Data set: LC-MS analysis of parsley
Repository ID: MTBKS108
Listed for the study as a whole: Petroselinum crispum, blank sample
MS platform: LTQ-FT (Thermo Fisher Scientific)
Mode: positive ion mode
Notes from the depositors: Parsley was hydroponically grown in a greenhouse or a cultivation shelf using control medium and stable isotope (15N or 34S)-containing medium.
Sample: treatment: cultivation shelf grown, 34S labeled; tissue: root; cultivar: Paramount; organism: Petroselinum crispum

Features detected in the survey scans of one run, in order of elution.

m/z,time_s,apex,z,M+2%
433.113,2679,1.7e5,1,-
626.208,2679,5.9e4,1,-
609.178,2679,3.7e4,-,-
445.133,2679,3.7e4,-,-
465.232,2679,3.2e4,-,-
771.283,2679,2.8e4,-,-
399.164,2679,1.7e4,-,-
416.153,2679,1.4e4,-,-
567.170,2683,1.5e5,1,-
543.170,2683,1.3e5,1,-
643.260,2683,8.1e4,1,-
593.097,2683,3.4e4,-,-
580.223,2687,4.6e4,-,-
569.185,2687,3.0e4,-,-
1037.366,2692,7.3e4,1,-
509.239,2692,5.5e4,-,-
645.275,2692,4.5e4,1,-
453.233,2692,2.7e4,-,-
962.246,2692,2.3e4,-,-
767.246,2692,2.2e4,-,-
1120.616,2692,2.1e4,-,-
430.134,2696,1.4e5,1,-
450.197,2696,7.6e4,-,-
875.313,2696,7.3e4,-,-
636.212,2696,6.1e4,-,-
415.159,2696,4.8e4,-,-
671.234,2696,4.3e4,-,-
619.187,2696,3.9e4,-,-
425.092,2696,3.8e4,-,-
594.181,2696,3.2e4,-,-
559.145,2696,2.3e4,-,-
1136.329,2696,2.3e4,-,-
516.215,2696,2.2e4,-,-
641.220,2696,1.3e4,-,-
459.149,2700,1.6e5,1,-
538.140,2700,1.4e5,1,-
689.192,2700,8.9e4,-,-
768.255,2700,7.9e4,-,-
461.092,2700,6.8e4,-,-
761.122,2700,6.6e4,-,-
752.260,2700,5.4e4,1,-
727.228,2700,4.7e4,-,-
1119.303,2700,4.4e4,-,-
678.224,2700,4.3e4,-,-
249.060,2700,4.2e4,-,-
760.113,2700,3.9e4,-,-
748.226,2700,3.9e4,-,-
836.247,2700,3.8e4,-,-
635.254,2700,3.4e4,-,-
731.158,2700,2.4e4,-,-
443.083,2700,2.0e4,-,-
568.262,2700,1.3e4,-,-
820.305,2700,1.3e4,-,-
488.176,2704,1.3e5,-,-
307.102,2704,9.4e4,-,-
785.263,2704,5.3e4,-,-
575.268,2704,4.6e4,-,-
651.152,2704,4.0e4,-,-
373.078,2704,3.0e4,-,-
441.139,2704,2.0e4,-,-
409.149,2707,1.0e5,-,-
667.150,2707,3.4e4,-,-
373.129,2707,2.5e4,-,-
624.229,2711,7.0e4,-,-
482.258,2711,3.1e4,-,-
436.218,2711,2.7e4,-,-
555.223,2711,2.5e4,-,-
1271.353,2713,1.3e5,1,-
581.224,2713,5.5e4,-,-
1171.346,2716,1.1e5,1,-
598.250,2716,8.3e4,1,-
355.118,2716,4.3e4,-,-
959.681,2716,3.8e4,-,-
520.714,2716,3.3e4,-,-
385.148,2716,2.8e4,-,-
613.693,2716,2.1e4,-,-
562.952,2719,6.4e4,-,-
519.213,2719,4.5e4,-,-
564.859,2719,4.3e4,2,-
561.197,2719,4.2e4,-,-
612.646,2719,2.7e4,-,-
564.953,2719,2.6e4,-,-
517.349,2719,2.5e4,-,-
565.029,2722,8.9e4,1,-
750.207,2722,5.5e4,-,-
1127.634,2722,4.7e4,-,-
113.034,2722,4.0e4,-,-
561.635,2722,2.0e4,-,-
703.395,2725,5.8e4,-,-
560.322,2725,3.8e4,-,-
1122.354,2725,3.5e4,-,-
564.922,2725,3.3e4,-,-
564.891,2725,3.0e4,-,-
517.966,2725,2.3e4,-,-
561.628,2725,2.0e4,-,-
565.475,2725,1.6e4,-,-
1411.390,2728,1.1e5,2,-
565.001,2728,9.1e4,-,-
748.645,2728,4.0e4,-,-
564.829,2728,3.3e4,2,-
565.450,2728,2.4e4,-,-
560.750,2728,2.4e4,-,-
615.788,2728,2.1e4,-,-
564.093,2728,1.6e4,3,-
517.718,2732,6.8e4,-,-
962.245,2732,6.2e4,-,-
1124.113,2732,6.1e4,-,-
1129.678,2732,3.5e4,-,-
519.966,2732,2.9e4,2,-
1272.362,2732,2.3e4,-,-
1133.317,2735,1.1e5,-,-
664.071,2735,8.0e4,-,-
1129.997,2735,4.9e4,-,-
747.087,2735,4.0e4,-,-
516.971,2735,2.4e4,-,-
681.169,2737,6.8e4,-,-
1129.808,2737,3.9e4,-,-
517.170,2737,1.4e4,-,-
660.102,2740,3.2e4,-,-
598.250,2742,7.9e4,1,-
385.149,2742,3.3e4,-,-
757.262,2742,2.5e4,-,-
611.237,2745,3.0e4,-,-
613.216,2745,2.7e4,-,-
785.266,2745,2.5e4,-,-
446.165,2748,1.7e5,1,-
531.113,2748,4.6e4,-,-
411.129,2748,4.2e4,-,-
1023.300,2752,4.8e4,-,-
1007.357,2756,6.3e4,-,-
693.277,2756,2.8e4,-,-
857.295,2756,2.3e4,-,-
459.149,2760,9.3e4,1,-
476.177,2760,6.3e4,-,-
516.179,2760,3.4e4,-,-
615.264,2760,2.5e4,-,-
598.175,2763,9.1e4,-,-
425.092,2763,4.4e4,-,-
591.170,2763,3.6e4,-,-
612.644,2763,1.8e4,-,-
610.567,2763,1.5e4,-,-
520.460,2763,1.4e4,-,-
573.254,2766,1.3e5,1,-
722.323,2766,9.8e4,1,-
612.248,2766,4.5e4,-,-
697.234,2766,4.1e4,-,-
511.230,2766,1.3e4,-,-
475.181,2769,4.5e4,-,-
1382.227,2769,1.7e4,-,-
542.190,2772,1.2e5,2,-
586.259,2772,3.5e4,-,-
509.220,2772,1.8e4,-,-
667.151,2776,5.7e4,-,-
417.177,2776,1.9e4,-,-
641.222,2779,8.1e4,-,-
291.097,2779,5.5e4,-,-
813.206,2779,4.0e4,-,-
867.304,2779,2.7e4,-,-
473.200,2779,2.3e4,-,-
733.289,2779,1.5e4,-,-
438.659,2779,1.4e4,-,-
1253.396,2782,5.4e4,-,-
739.260,2782,4.5e4,-,-
639.207,2782,4.2e4,1,-
292.442,2782,2.0e4,-,-
373.128,2782,1.8e4,-,-
692.258,2782,1.4e4,-,-
727.203,2785,3.8e4,-,-
723.214,2785,3.6e4,-,-
750.199,2785,3.0e4,-,-
323.128,2785,2.7e4,-,-
703.226,2785,2.6e4,-,-
720.248,2785,2.0e4,-,-
694.086,2785,1.9e4,-,-
517.171,2785,1.7e4,-,-
623.213,2789,1.4e5,1,-
1265.394,2789,8.1e4,-,-
635.213,2789,8.0e4,1,-
711.228,2789,6.4e4,1,-
313.092,2789,5.9e4,-,-
614.338,2789,5.5e4,-,-
734.299,2789,5.0e4,-,-
964.827,2789,4.3e4,-,-
685.212,2789,3.3e4,-,-
732.286,2789,3.1e4,-,-
1124.095,2789,2.8e4,-,-
614.741,2789,2.8e4,-,-
1120.604,2789,2.7e4,-,-
655.244,2789,2.6e4,-,-
788.159,2789,1.9e4,-,-
438.160,2792,3.6e4,-,-
595.032,2792,2.5e4,-,-
690.110,2792,2.2e4,-,-
481.776,2792,1.5e4,-,-
560.761,2792,1.4e4,-,-
199.988,2792,1.3e4,-,-
498.254,2798,1.1e5,-,-
481.228,2798,1.1e5,-,-
632.254,2798,4.7e4,1,-
477.196,2798,3.0e4,-,-
